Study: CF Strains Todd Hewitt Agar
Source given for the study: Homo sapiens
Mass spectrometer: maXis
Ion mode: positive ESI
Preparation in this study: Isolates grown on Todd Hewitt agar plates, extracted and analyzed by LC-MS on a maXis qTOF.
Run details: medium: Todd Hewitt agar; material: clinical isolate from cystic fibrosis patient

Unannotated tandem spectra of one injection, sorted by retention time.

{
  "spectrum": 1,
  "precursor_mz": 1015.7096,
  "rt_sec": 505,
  "mz": [149.8446,168.9640,173.0244,175.1411,263.0337,353.2710,357.1433,383.2266,445.1322,479.1181,685.4349,686.4354,687.4403,829.3077],
  "abundance": [17.7,14.2,19.1,16.8,15.6,24.4,14.5,15.1,13.9,25.5,100.0,90.4,45.8,17.1]
}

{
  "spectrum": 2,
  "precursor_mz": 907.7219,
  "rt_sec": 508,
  "mz": [157.9879,162.0719,242.2779,247.1665,293.1714,356.0660,384.1149,385.0349,389.4202,465.3543,465.4173,466.3631,467.3554,577.3314],
  "abundance": [8.8,13.0,11.1,13.2,9.0,9.4,8.7,8.3,8.3,100.0,14.0,22.7,11.8,9.1]
}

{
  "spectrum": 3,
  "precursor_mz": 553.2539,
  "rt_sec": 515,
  "mz": [86.0603,115.0382,135.0006,183.1873,197.1135,198.0775,218.1202,256.9499,285.2703,303.9739,311.2960,348.9574,514.2731,553.2545],
  "abundance": [9.2,9.4,16.9,9.9,11.0,11.7,11.3,9.2,9.2,11.2,9.4,9.4,9.0,100.0]
}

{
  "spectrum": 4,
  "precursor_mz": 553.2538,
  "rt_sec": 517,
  "mz": [123.1194,133.0650,164.0186,170.1107,184.8863,268.9669,366.3517,419.1963,420.1798,422.0156,437.2029,550.6252,551.6337,553.2533],
  "abundance": [10.1,9.1,8.8,9.4,8.8,8.1,8.5,9.3,9.6,8.8,8.9,8.1,11.3,100.0]
}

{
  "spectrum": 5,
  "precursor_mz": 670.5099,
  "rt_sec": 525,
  "mz": [218.1033,233.1542,272.7565,274.2887,283.2609,284.2677,285.2831,287.7377,292.3081,325.2690,347.2783,406.3323,487.1510,529.8679],
  "abundance": [13.6,12.7,12.7,15.5,100.0,26.9,14.8,12.7,13.3,43.0,13.1,12.5,13.8,15.5]
}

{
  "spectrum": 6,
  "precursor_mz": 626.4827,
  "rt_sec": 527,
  "mz": [89.0534,97.1029,135.1118,159.0269,162.0519,183.0721,239.1109,240.1603,255.2740,273.2130,283.2626,284.2661,313.2816,339.2932],
  "abundance": [9.6,9.8,14.1,10.4,11.1,9.0,11.6,8.8,8.8,10.3,100.0,15.1,9.2,8.8]
}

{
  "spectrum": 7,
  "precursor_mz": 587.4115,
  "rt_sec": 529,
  "mz": [127.0757,135.0032,176.0627,179.1794,231.0733,285.2781,300.1982,305.2480,321.9510,447.0817,578.5798,585.3777,585.4716,587.4134],
  "abundance": [9.3,8.3,13.8,8.9,9.2,13.2,8.3,9.0,8.3,8.0,8.3,9.0,8.6,100.0]
}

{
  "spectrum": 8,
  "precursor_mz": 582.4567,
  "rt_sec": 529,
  "mz": [107.0829,175.0338,179.9066,230.0862,264.1738,283.2616,284.2654,310.7534,370.2671,393.2630,415.3296,437.2416,468.2166,515.9438],
  "abundance": [7.9,8.1,6.5,7.2,9.0,100.0,16.0,9.0,6.8,6.3,10.6,9.4,9.0,8.8]
}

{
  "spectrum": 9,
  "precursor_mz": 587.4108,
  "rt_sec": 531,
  "mz": [150.0811,184.8975,224.8572,251.1962,284.2578,285.2688,363.1823,365.7592,415.2606,445.3094,475.3020,533.2866,553.4435,587.4138],
  "abundance": [6.4,6.0,6.2,7.3,7.5,7.0,6.1,6.6,7.3,6.9,6.1,6.7,7.0,100.0]
}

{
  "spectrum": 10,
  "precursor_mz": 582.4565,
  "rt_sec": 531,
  "mz": [87.0462,107.9135,115.0747,131.0390,149.1377,185.0273,204.0851,273.0354,283.2606,284.2654,293.1732,367.2092,396.9774,523.4712],
  "abundance": [10.2,8.8,10.1,8.7,10.2,10.9,9.8,10.1,100.0,34.6,8.7,9.4,9.1,8.8]
}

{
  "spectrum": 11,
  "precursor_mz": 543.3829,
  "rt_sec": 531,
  "mz": [87.0427,184.8894,256.2634,257.2565,275.2803,284.3148,311.2909,360.1992,451.6961,479.3325,540.5349,541.3739,541.5303,543.3868],
  "abundance": [9.7,8.3,18.3,8.3,8.5,8.5,12.0,9.4,9.4,9.5,11.2,9.2,8.3,100.0]
}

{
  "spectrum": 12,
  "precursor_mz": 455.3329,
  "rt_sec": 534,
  "mz": [82.9448,95.0839,195.9321,233.2388,267.2682,283.1794,283.9996,287.9666,325.1761,371.1623,375.3602,414.3169,453.3069,455.3304],
  "abundance": [9.0,8.1,7.7,10.3,8.2,8.5,13.6,8.4,8.1,8.2,11.5,9.2,8.1,100.0]
}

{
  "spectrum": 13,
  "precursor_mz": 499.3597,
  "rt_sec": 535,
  "mz": [113.0217,137.1271,143.1014,165.9979,184.8676,261.1353,268.2603,277.7262,342.8352,407.2256,415.2925,426.1305,497.3472,499.3584],
  "abundance": [4.4,4.7,4.7,4.3,6.4,5.1,5.0,4.8,4.5,4.5,5.0,6.3,5.7,100.0]
}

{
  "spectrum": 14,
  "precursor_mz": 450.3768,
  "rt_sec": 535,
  "mz": [99.0479,121.0991,144.9935,151.0909,163.1442,219.0139,226.0450,265.7752,283.1091,283.2636,284.2614,285.2658,314.2849,448.3430],
  "abundance": [10.2,9.2,8.6,9.6,9.6,11.6,8.1,9.3,8.7,100.0,21.2,8.9,8.3,8.3]
}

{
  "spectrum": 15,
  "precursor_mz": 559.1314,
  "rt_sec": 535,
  "mz": [136.0769,162.0466,189.1137,223.0612,251.0573,284.2743,301.2103,302.2133,357.0756,358.0700,455.2615,553.3494,556.3839,559.1279],
  "abundance": [13.1,11.5,11.5,19.4,12.9,15.0,100.0,34.7,26.5,12.3,15.1,12.7,15.0,40.6]
}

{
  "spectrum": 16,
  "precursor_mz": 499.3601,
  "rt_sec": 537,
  "mz": [133.0975,171.0017,175.1443,176.0637,185.0950,203.0528,241.1070,270.9438,349.3113,435.3399,455.3117,456.3346,497.3318,499.3614],
  "abundance": [12.4,12.2,15.2,14.8,15.5,10.9,13.3,12.0,11.8,12.6,12.2,11.8,13.9,100.0]
}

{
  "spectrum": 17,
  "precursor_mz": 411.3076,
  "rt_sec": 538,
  "mz": [97.0989,122.0571,126.0580,137.0807,138.0950,139.0287,164.1070,168.8920,183.1204,221.0902,221.1464,250.1750,391.4514,411.3073],
  "abundance": [8.1,8.5,7.0,8.5,7.0,7.0,7.5,8.5,8.8,7.5,7.6,11.2,7.1,100.0]
}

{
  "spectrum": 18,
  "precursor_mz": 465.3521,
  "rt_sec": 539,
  "mz": [85.0656,122.1010,137.0760,137.0923,151.1105,157.0822,160.1190,225.0598,349.1325,361.2902,433.3962,455.9604,463.3337,465.3542],
  "abundance": [15.5,13.9,9.4,11.5,10.2,10.8,14.1,9.8,13.3,9.2,12.3,9.6,11.2,100.0]
}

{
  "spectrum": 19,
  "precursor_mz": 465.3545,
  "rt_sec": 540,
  "mz": [111.1172,124.9601,136.9178,172.0300,209.1325,239.1507,242.2875,317.0649,338.0014,340.2932,353.2321,415.8523,457.5200,465.3553],
  "abundance": [5.3,5.4,5.2,5.1,5.6,5.1,5.5,5.1,5.1,5.2,9.9,5.1,5.1,100.0]
}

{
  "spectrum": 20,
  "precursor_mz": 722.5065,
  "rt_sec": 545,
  "mz": [92.0916,164.0083,237.8396,311.3246,325.2791,351.6593,552.4989,577.5225,578.5302,581.5838,679.4665,685.4340,685.5051,686.4341],
  "abundance": [8.5,11.3,9.2,9.5,10.1,8.1,14.3,22.1,15.9,13.6,11.0,100.0,17.9,22.2]
}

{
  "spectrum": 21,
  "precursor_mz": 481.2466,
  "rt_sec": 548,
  "mz": [147.1198,171.0984,183.1446,199.1286,201.1225,235.0489,253.0680,293.0866,295.9832,381.3113,415.1714,425.1855,479.3325,481.2469],
  "abundance": [9.6,12.5,10.8,12.3,10.0,13.7,14.3,14.9,11.2,10.0,12.5,19.2,10.6,100.0]
}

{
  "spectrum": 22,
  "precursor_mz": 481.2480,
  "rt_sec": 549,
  "mz": [96.0773,123.1159,234.1296,275.0776,283.8293,294.1327,309.1262,351.1989,381.3052,395.1895,419.2527,426.1863,426.2339,481.2477],
  "abundance": [7.4,6.8,7.0,10.2,6.7,7.3,6.8,7.2,6.5,6.8,6.0,12.8,7.7,100.0]
}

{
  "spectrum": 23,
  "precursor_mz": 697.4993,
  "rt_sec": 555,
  "mz": [118.0948,145.0774,186.1187,215.1461,233.1792,291.2790,307.1473,325.2729,339.2895,376.2581,382.2920,559.5174,653.4464,695.4696],
  "abundance": [17.9,17.4,16.3,17.0,25.0,16.7,19.7,100.0,35.3,32.1,22.3,17.9,18.3,16.5]
}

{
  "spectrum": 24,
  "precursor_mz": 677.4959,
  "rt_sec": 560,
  "mz": [184.0733,299.2541,325.2724,326.2802,350.2410,533.4868,535.4698,536.4779,536.5367,537.4863,551.3358,607.3938,663.4531,664.4493],
  "abundance": [39.7,23.8,62.9,39.9,31.6,38.2,100.0,38.7,25.1,34.0,25.3,60.9,96.6,31.4]
}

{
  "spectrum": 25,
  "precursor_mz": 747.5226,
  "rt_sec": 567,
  "mz": [88.0486,107.0826,184.0718,233.2264,313.2763,325.2719,326.2713,561.4903,563.5012,565.5240,603.5358,604.5393,688.4543,747.5216],
  "abundance": [15.6,13.0,28.8,18.4,13.2,14.5,20.8,12.8,29.5,12.8,23.0,14.5,19.9,100.0]
}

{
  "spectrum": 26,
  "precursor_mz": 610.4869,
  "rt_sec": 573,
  "mz": [86.0934,95.0992,177.1144,183.1010,264.9457,285.1996,299.3057,311.2926,312.2989,327.2111,353.0316,450.4028,485.1547,594.4187],
  "abundance": [7.4,7.2,6.0,6.5,6.2,6.5,7.6,100.0,21.6,11.7,7.2,6.3,6.7,6.3]
}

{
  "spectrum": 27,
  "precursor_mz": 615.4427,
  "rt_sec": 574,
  "mz": [89.0607,133.0842,139.1293,177.1067,311.2966,312.2995,331.1682,459.2726,482.0164,534.1306,540.1524,591.4258,612.4088,615.4445],
  "abundance": [3.7,6.6,4.0,4.8,4.1,4.6,4.2,3.6,4.1,4.7,3.5,4.2,3.4,100.0]
}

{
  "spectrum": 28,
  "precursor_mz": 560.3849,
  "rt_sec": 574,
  "mz": [135.0098,291.0777,347.1328,403.2002,404.2061,404.2421,405.2060,459.2673,460.2667,461.2814,515.3270,516.3270,557.9224,560.3860],
  "abundance": [15.0,19.4,47.3,100.0,43.1,24.5,19.2,59.1,24.1,16.3,35.3,16.3,17.9,18.3]
}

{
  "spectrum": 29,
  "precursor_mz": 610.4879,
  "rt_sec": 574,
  "mz": [87.0405,137.0944,152.8061,176.0580,185.9312,233.8674,279.8636,311.2929,312.2981,314.3022,367.3456,488.3086,577.4027,607.3748],
  "abundance": [15.1,15.8,16.8,13.4,12.3,13.4,14.7,100.0,32.8,12.7,15.6,12.3,12.5,12.3]
}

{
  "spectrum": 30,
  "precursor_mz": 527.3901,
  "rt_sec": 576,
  "mz": [155.9527,169.1913,173.0713,196.9179,221.1250,243.1198,283.0349,283.2657,460.3149,467.9697,511.1980,525.3131,525.3932,527.3885],
  "abundance": [8.1,5.6,6.1,6.2,6.7,5.8,6.6,5.4,5.6,5.8,5.4,7.1,6.5,100.0]
}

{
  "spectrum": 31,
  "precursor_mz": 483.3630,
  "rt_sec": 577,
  "mz": [95.0837,105.0903,121.0989,123.1176,151.1493,155.0306,189.0161,189.0614,221.0777,228.2346,395.3894,448.3505,481.2726,483.3643],
  "abundance": [2.7,3.4,2.8,3.0,3.1,3.0,3.3,2.8,2.7,5.1,2.8,2.8,2.8,100.0]
}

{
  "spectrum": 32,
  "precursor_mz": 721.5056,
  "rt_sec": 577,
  "mz": [131.0728,135.1160,325.2687,327.2902,339.2881,551.3323,577.5126,578.5205,583.4822,607.3854,608.3864,663.4523,685.4313,719.4695],
  "abundance": [15.1,17.4,15.4,15.2,21.3,27.1,64.8,23.4,17.8,32.2,16.6,15.7,100.0,18.6]
}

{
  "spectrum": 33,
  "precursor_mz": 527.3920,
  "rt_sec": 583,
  "mz": [90.9790,115.0726,119.0863,147.1126,182.1613,188.9280,243.1019,257.1035,332.9583,357.2849,524.3220,525.2738,525.4150,527.3890],
  "abundance": [9.3,10.0,9.3,10.5,9.3,11.4,10.8,9.3,9.0,12.2,10.0,9.7,14.1,100.0]
}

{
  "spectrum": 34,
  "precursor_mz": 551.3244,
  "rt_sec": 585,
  "mz": [83.0824,141.1249,164.0519,209.1482,221.9598,269.2444,309.1254,309.8528,327.1936,355.0596,482.1606,483.2088,509.2680,551.3239],
  "abundance": [5.6,5.7,6.0,4.8,6.4,5.5,5.8,4.7,4.7,5.0,4.7,6.1,5.0,100.0]
}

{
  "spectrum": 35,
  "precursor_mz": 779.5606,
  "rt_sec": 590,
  "mz": [186.1212,200.1199,208.0172,215.1390,339.2908,364.3232,434.7713,523.3235,577.5106,585.3603,690.4860,721.4847,733.4468,779.5663],
  "abundance": [16.1,13.4,17.0,15.8,13.6,16.3,15.0,17.2,21.2,13.8,14.5,17.6,14.3,100.0]
}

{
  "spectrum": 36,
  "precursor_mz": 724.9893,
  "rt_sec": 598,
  "mz": [99.0814,117.0887,146.0917,164.0077,175.1254,186.1264,193.1646,200.1174,203.1313,229.1409,579.5203,685.4332,686.4285,687.4355],
  "abundance": [19.4,27.1,18.4,37.5,44.9,19.1,17.3,31.4,37.3,28.8,17.3,100.0,17.6,21.7]
}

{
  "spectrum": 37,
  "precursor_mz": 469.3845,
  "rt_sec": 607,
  "mz": [103.1251,121.1013,148.9725,179.1099,189.0946,203.1799,215.1798,247.7514,273.2257,328.6734,331.8924,395.3112,466.3767,469.3845],
  "abundance": [15.9,10.1,8.8,8.6,8.5,9.9,9.2,8.8,15.5,9.9,10.8,8.5,8.5,100.0]
}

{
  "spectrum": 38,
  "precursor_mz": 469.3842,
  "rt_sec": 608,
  "mz": [85.1133,117.0881,176.0610,213.2510,233.1540,244.0110,270.2386,271.2416,395.1457,433.4007,439.3308,466.5388,467.3057,469.3875],
  "abundance": [15.5,9.8,9.0,13.7,14.7,13.3,11.9,9.2,12.3,9.4,10.0,15.7,13.1,100.0]
}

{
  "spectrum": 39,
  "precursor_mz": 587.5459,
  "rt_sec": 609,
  "mz": [167.1013,177.8725,182.9753,202.9933,256.2277,256.9017,309.3252,335.2586,355.3038,395.0272,441.2162,485.2964,543.3370,587.5432],
  "abundance": [11.9,16.1,11.5,12.7,13.3,11.9,12.9,11.5,11.5,11.5,11.7,11.5,12.3,100.0]
}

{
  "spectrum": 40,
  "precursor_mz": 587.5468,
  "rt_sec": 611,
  "mz": [123.0407,134.9984,157.1171,172.1107,179.0807,191.9015,203.0950,262.8310,289.1248,327.1183,368.2839,488.4937,531.4789,587.5496],
  "abundance": [14.9,13.8,13.6,11.6,12.5,14.3,12.3,13.4,14.3,13.2,13.8,11.6,13.0,100.0]
}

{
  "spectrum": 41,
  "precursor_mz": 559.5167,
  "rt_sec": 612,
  "mz": [87.0425,124.1082,153.0473,242.1512,243.1453,284.9687,342.9901,390.1937,465.4072,470.8741,500.6959,515.3304,557.4423,559.5186],
  "abundance": [22.8,26.6,14.1,18.9,17.4,13.8,13.8,13.8,17.1,15.1,14.1,21.0,19.2,100.0]
}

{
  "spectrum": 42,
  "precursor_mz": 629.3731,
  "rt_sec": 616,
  "mz": [142.9303,148.9313,161.0915,185.1570,199.0808,244.8438,429.2840,459.3755,473.8898,510.4490,563.4666,573.3835,594.3018,629.3716],
  "abundance": [15.0,14.0,11.2,13.7,10.8,12.5,10.6,12.7,11.2,10.8,17.1,11.2,10.8,100.0]
}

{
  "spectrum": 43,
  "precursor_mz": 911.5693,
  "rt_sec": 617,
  "mz": [133.1042,181.0922,204.1361,207.1350,273.2258,287.1845,309.1187,378.2853,738.7491,779.5679,796.3757,879.8043,909.5731,911.5696],
  "abundance": [9.6,13.1,11.4,10.4,11.6,12.1,10.7,9.8,9.9,9.6,11.2,11.9,19.2,100.0]
}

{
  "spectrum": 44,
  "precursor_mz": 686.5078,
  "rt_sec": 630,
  "mz": [107.0874,121.1004,191.0376,205.1967,299.2545,308.2906,311.2559,324.3017,325.2706,326.2755,339.2866,350.2444,549.4802,617.5106],
  "abundance": [14.9,14.7,14.3,15.3,14.7,14.7,34.7,14.5,100.0,37.5,53.1,20.6,16.5,16.3]
}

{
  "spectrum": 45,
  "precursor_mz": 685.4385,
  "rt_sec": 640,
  "mz": [135.0021,137.0995,164.0054,278.2856,282.2857,310.3174,311.2553,325.2737,339.2874,350.2343,356.0688,376.2665,545.5500,685.4434],
  "abundance": [18.4,19.7,28.0,18.7,30.1,19.2,39.5,100.0,25.6,31.2,18.7,20.3,20.0,98.9]
}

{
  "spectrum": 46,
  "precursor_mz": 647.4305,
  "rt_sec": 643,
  "mz": [100.0816,184.0680,185.1278,216.0913,324.7757,349.2821,394.3565,535.2966,591.3534,592.3635,645.3873,645.4606,645.5143,647.4295],
  "abundance": [18.2,17.9,17.9,19.3,20.4,17.9,17.7,25.5,23.5,27.2,17.9,31.4,21.3,100.0]
}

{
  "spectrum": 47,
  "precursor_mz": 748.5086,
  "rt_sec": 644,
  "mz": [87.0427,132.0974,136.1191,158.1059,206.1412,207.1442,215.1455,235.1561,313.2713,544.1308,580.4472,597.0594,670.3892,748.5148],
  "abundance": [69.1,39.5,42.0,47.5,93.2,51.2,39.5,40.8,40.1,40.8,39.5,41.4,40.8,100.0]
}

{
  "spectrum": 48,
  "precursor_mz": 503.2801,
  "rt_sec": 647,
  "mz": [111.0437,183.0583,199.2293,200.0607,219.1374,238.1706,320.0484,436.9706,457.2792,461.3542,501.3398,501.3855,501.4253,503.2791],
  "abundance": [13.7,11.9,13.7,19.3,14.0,14.4,13.5,12.6,34.0,12.6,20.2,40.5,20.7,100.0]
}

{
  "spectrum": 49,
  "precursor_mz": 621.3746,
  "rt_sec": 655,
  "mz": [104.9978,139.0774,273.1887,289.1779,313.1786,314.1006,314.1784,338.2412,472.3575,553.3871,554.3900,573.3546,619.3636,621.3796],
  "abundance": [12.5,9.9,9.7,8.4,100.0,9.2,15.8,9.7,8.4,79.2,37.3,8.8,33.3,16.1]
}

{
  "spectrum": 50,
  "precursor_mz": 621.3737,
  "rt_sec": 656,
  "mz": [105.0076,263.1924,313.1790,338.3504,526.7983,538.1702,550.1296,553.3822,554.3842,595.6129,619.1531,619.3665,619.4418,619.5588],
  "abundance": [17.1,20.8,100.0,19.4,13.3,14.2,13.1,75.2,32.7,14.4,15.8,51.2,31.5,14.2]
}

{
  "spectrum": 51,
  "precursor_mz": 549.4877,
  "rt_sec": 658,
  "mz": [97.0967,174.9464,263.1983,297.8013,313.0239,313.1789,314.1822,331.1807,413.2849,549.4816],
  "abundance": [2.1,2.4,11.9,2.4,2.3,100.0,5.3,2.4,2.1,4.5]
}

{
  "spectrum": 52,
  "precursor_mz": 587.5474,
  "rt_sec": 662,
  "mz": [111.0019,124.1169,126.0936,132.9849,153.1431,208.9615,233.1901,241.2113,327.2584,389.2476,472.0132,516.8419,584.4609,587.5472],
  "abundance": [7.6,8.4,7.8,7.2,7.1,7.4,7.6,7.7,7.2,8.2,6.8,7.0,7.2,100.0]
}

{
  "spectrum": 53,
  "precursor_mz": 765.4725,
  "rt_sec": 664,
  "mz": [104.1127,145.0487,157.1223,408.9852,410.2405,441.2435,697.4865,698.4897,699.4890,701.9900,762.5038,763.0184,763.5510,763.8189],
  "abundance": [11.0,11.7,10.9,11.4,12.9,11.0,100.0,34.4,19.9,11.0,17.4,19.9,28.1,12.0]
}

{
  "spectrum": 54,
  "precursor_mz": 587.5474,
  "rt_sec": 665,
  "mz": [84.0800,197.2250,265.1367,312.2155,325.3260,357.1975,399.0147,454.3096,459.3201,460.9480,501.3266,547.0394,567.4379,587.5462],
  "abundance": [7.6,7.2,7.8,6.5,6.4,6.9,6.8,6.6,6.2,7.2,6.4,6.5,8.0,100.0]
}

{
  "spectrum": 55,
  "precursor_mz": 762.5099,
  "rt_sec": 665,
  "mz": [157.1204,171.0981,175.1322,206.1373,227.8054,287.6860,293.1982,295.8935,331.3162,345.1833,697.4821,698.4879,760.5277,762.4993],
  "abundance": [23.6,16.5,19.8,26.7,21.6,15.9,15.6,15.9,17.6,17.8,100.0,34.8,27.1,46.5]
}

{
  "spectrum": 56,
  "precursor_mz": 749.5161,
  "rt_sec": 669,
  "mz": [101.0899,117.0940,121.1009,127.0415,167.0697,175.1461,255.1172,255.1617,319.2052,498.2859,640.9391,709.3557,747.4888,749.5184],
  "abundance": [13.0,12.4,13.0,14.4,13.7,13.0,16.0,15.5,13.9,13.3,13.3,18.9,33.0,100.0]
}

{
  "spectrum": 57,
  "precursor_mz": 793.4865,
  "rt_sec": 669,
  "mz": [99.0812,186.1287,231.1478,313.2732,381.2166,507.2454,527.5065,589.4440,723.4951,724.5024,725.5027,730.4593,791.4493,793.4884],
  "abundance": [12.8,15.0,14.5,15.7,13.2,15.0,14.1,13.0,100.0,47.2,19.0,13.0,14.8,69.3]
}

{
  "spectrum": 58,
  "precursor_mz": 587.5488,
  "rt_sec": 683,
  "mz": [135.0019,162.0546,185.8831,226.9221,242.7584,281.3064,281.7901,284.8183,291.1877,293.9011,459.3253,566.3801,567.3409,587.5479],
  "abundance": [5.1,4.4,5.4,4.6,4.7,4.6,4.9,4.6,5.6,4.6,4.5,6.1,5.2,100.0]
}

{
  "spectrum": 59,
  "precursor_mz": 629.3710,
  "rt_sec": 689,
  "mz": [82.0311,90.9732,95.0839,122.9855,147.0642,163.0004,181.9492,242.2995,308.2906,314.8630,373.0910,572.4958,627.3727,629.3728],
  "abundance": [13.9,14.6,15.8,17.4,13.0,12.8,15.5,13.2,12.8,16.2,13.0,13.7,15.1,100.0]
}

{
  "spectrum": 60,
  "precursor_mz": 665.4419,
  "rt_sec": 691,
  "mz": [81.0688,130.0303,132.9893,270.9758,273.1662,281.2932,363.7992,396.0937,479.2705,495.2525,496.2593,582.3668,629.3724,630.3750],
  "abundance": [16.7,16.3,15.0,26.9,14.3,14.1,14.3,14.3,15.2,38.1,21.6,14.1,100.0,14.8]
}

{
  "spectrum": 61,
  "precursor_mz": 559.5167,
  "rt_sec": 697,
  "mz": [135.0045,178.1113,226.9508,241.1102,252.9608,258.1120,266.0611,284.9926,303.9957,335.1533,444.7354,557.4285,557.4907,559.5167],
  "abundance": [10.0,8.3,12.0,10.6,9.2,7.6,8.2,10.2,7.6,8.2,7.6,7.6,11.5,100.0]
}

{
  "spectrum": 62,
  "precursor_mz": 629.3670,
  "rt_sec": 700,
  "mz": [125.1259,135.0028,184.8881,191.0860,210.0594,217.0898,226.9486,292.2139,293.2117,363.1606,389.2518,530.9715,571.4059,629.3661],
  "abundance": [15.0,23.1,17.3,15.2,12.6,13.5,19.7,12.6,13.5,13.1,15.0,16.7,12.6,100.0]
}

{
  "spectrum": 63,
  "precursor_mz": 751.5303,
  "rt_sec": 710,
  "mz": [135.0007,335.1963,335.3273,371.8825,422.8415,465.2379,470.2743,473.3185,497.3146,617.5493,712.3770,747.4903,749.5139,751.5336],
  "abundance": [8.0,7.2,7.2,7.8,7.1,6.5,6.5,6.9,10.6,6.6,8.1,8.0,11.6,100.0]
}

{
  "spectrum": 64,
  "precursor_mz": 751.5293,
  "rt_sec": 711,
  "mz": [95.0817,120.9741,158.0150,170.9827,213.1892,283.2521,324.2867,397.2809,495.2852,496.2987,680.9627,747.4822,749.4613,751.5290],
  "abundance": [6.2,6.2,6.4,7.0,8.4,6.4,6.5,6.1,7.9,12.2,6.2,6.8,9.0,100.0]
}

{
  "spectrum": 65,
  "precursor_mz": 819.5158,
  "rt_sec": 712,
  "mz": [87.0476,157.1199,193.0948,206.1481,313.2692,495.2912,715.9064,749.5418,751.5279,752.5359,752.6964,753.5444,754.5436,773.5021],
  "abundance": [9.8,16.8,10.4,10.2,23.2,10.2,10.4,9.6,100.0,56.4,12.2,12.5,10.4,10.7]
}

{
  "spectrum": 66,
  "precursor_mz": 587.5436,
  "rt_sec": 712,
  "mz": [132.0940,192.0796,250.0648,364.1089,418.2518,460.3237,474.3102,474.3794,475.3148,521.1918,530.3746,531.3744,585.3284,587.5436],
  "abundance": [14.2,12.7,12.5,13.4,27.4,13.2,57.3,13.2,18.9,15.9,20.2,12.7,15.5,100.0]
}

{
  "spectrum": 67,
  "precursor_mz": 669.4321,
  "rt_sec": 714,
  "mz": [79.9287,213.0434,253.1073,256.2290,299.3044,311.2839,312.2984,316.8680,407.2071,569.3123,598.4536,646.4398,665.4045,669.4321],
  "abundance": [9.8,12.4,11.2,12.6,9.6,12.0,13.4,11.4,9.8,10.6,9.6,10.8,12.4,100.0]
}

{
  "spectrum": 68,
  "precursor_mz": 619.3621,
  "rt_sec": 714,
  "mz": [97.0591,115.0720,134.1029,149.1293,242.2888,298.2701,339.2851,359.2277,573.3430,574.3546,603.5170,616.5829,617.0368,619.3654],
  "abundance": [17.3,14.5,14.5,16.5,15.0,13.2,38.0,16.0,14.5,14.7,13.7,17.3,13.7,100.0]
}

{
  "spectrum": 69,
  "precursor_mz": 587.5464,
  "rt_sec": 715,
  "mz": [110.1053,242.2813,311.1670,311.1985,383.0681,418.2523,437.2291,474.3144,475.3173,530.3672,530.3866,584.8761,585.5296,587.5463],
  "abundance": [13.0,13.0,12.8,11.6,14.6,27.7,15.8,41.6,12.3,13.3,22.6,12.8,20.5,100.0]
}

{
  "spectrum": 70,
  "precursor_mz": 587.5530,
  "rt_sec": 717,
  "mz": [283.2882,418.2477,448.4217,455.1486,471.0365,474.2607,474.3102,474.8107,475.0186,476.3315,505.2331,531.3860,585.5314,587.5529],
  "abundance": [11.6,20.1,10.0,10.1,10.1,11.6,40.2,9.6,10.3,12.9,10.3,14.1,12.4,100.0]
}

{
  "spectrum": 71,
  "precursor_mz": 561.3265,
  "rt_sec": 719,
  "mz": [125.0936,162.0570,185.1492,296.2914,427.0797,457.2748,461.2315,515.3229,552.4857,559.3801,559.5161,559.5663,559.6110,561.3249],
  "abundance": [10.5,11.2,11.3,9.8,10.1,15.5,9.8,12.4,9.9,53.2,100.0,17.8,9.6,61.6]
}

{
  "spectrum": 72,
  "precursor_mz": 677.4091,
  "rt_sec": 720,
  "mz": [133.0792,142.1283,266.9665,295.2999,299.2587,356.1588,503.3067,607.3907,631.4905,632.4050,647.4562,663.4503,675.4420,677.4091],
  "abundance": [13.7,16.6,12.8,11.3,13.0,14.7,16.6,15.9,15.7,11.8,14.0,18.1,13.0,100.0]
}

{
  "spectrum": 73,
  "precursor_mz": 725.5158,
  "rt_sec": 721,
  "mz": [87.0427,145.9981,148.9918,215.1446,313.2689,441.2511,469.2767,470.2829,497.3076,498.3091,685.4404,686.4387,722.9905,725.5157],
  "abundance": [3.6,2.6,3.3,3.1,2.9,3.9,19.0,6.9,7.8,3.9,5.8,7.2,3.0,100.0]
}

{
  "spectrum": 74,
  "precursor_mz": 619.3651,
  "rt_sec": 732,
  "mz": [123.1241,148.9817,158.9684,167.1057,175.0276,215.0362,283.2553,407.9507,475.4602,573.3711,577.2292,616.5804,617.4204,619.3645],
  "abundance": [15.2,11.6,15.2,11.6,12.8,10.8,11.6,14.0,11.2,13.0,12.8,15.0,15.8,100.0]
}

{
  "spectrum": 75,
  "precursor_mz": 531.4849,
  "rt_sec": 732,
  "mz": [118.0856,122.9809,135.0049,158.9623,162.0536,176.0628,232.0614,270.9818,275.1933,310.8044,485.3335,513.5013,529.3434,531.4810],
  "abundance": [13.8,14.2,14.2,13.8,13.5,14.2,14.2,11.9,12.8,13.3,19.3,19.5,16.5,100.0]
}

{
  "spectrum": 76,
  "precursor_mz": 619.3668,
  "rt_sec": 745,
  "mz": [59.0092,88.0468,129.9510,158.9646,162.0490,176.0619,216.9253,236.2173,247.0040,402.4655,429.1436,573.3661,617.4237,619.3622],
  "abundance": [13.9,11.9,15.3,19.9,16.9,20.1,10.9,11.1,12.1,13.9,11.5,19.1,12.7,100.0]
}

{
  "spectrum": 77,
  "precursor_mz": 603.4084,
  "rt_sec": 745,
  "mz": [79.0536,135.0099,136.0003,165.1077,175.9551,176.0657,176.0870,356.3130,459.7330,535.4340,601.3929,601.4415,601.5255,603.4074],
  "abundance": [18.1,15.1,15.9,13.4,14.1,17.6,17.9,14.4,18.4,22.6,13.4,14.6,16.4,100.0]
}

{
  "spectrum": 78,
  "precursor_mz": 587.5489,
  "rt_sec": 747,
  "mz": [132.9899,133.9775,135.0034,158.9613,216.9230,226.9483,244.9906,252.0670,283.2638,295.2455,431.1075,459.3297,562.5358,587.5502],
  "abundance": [12.4,10.5,10.7,11.7,14.8,10.5,13.3,10.0,15.0,13.7,15.2,12.0,10.5,100.0]
}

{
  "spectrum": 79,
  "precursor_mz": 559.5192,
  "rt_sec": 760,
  "mz": [135.0024,150.9745,158.9624,162.0504,163.0537,175.0424,178.0775,203.1414,216.9313,226.9519,271.8980,466.8431,515.3151,559.5184],
  "abundance": [16.6,11.4,16.5,10.5,10.7,10.3,11.4,11.0,10.1,29.7,10.7,11.2,25.9,100.0]
}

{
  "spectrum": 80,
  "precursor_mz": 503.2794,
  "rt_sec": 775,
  "mz": [162.0490,162.9968,233.0624,242.9651,265.0948,300.9695,322.7140,457.2256,457.2741,458.2847,458.3613,501.2735,501.3314,503.2811],
  "abundance": [15.7,17.2,12.3,10.2,13.0,10.4,12.0,11.7,48.8,17.7,11.5,10.7,11.2,100.0]
}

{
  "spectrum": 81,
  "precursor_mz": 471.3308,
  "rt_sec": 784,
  "mz": [140.0698,176.0724,210.0505,218.9359,239.0935,268.8158,283.2614,304.3575,329.2054,333.1270,400.2180,420.6640,441.4021,471.3333],
  "abundance": [8.1,13.4,7.7,9.7,11.0,9.5,9.1,9.3,13.2,8.7,8.1,7.3,13.2,100.0]
}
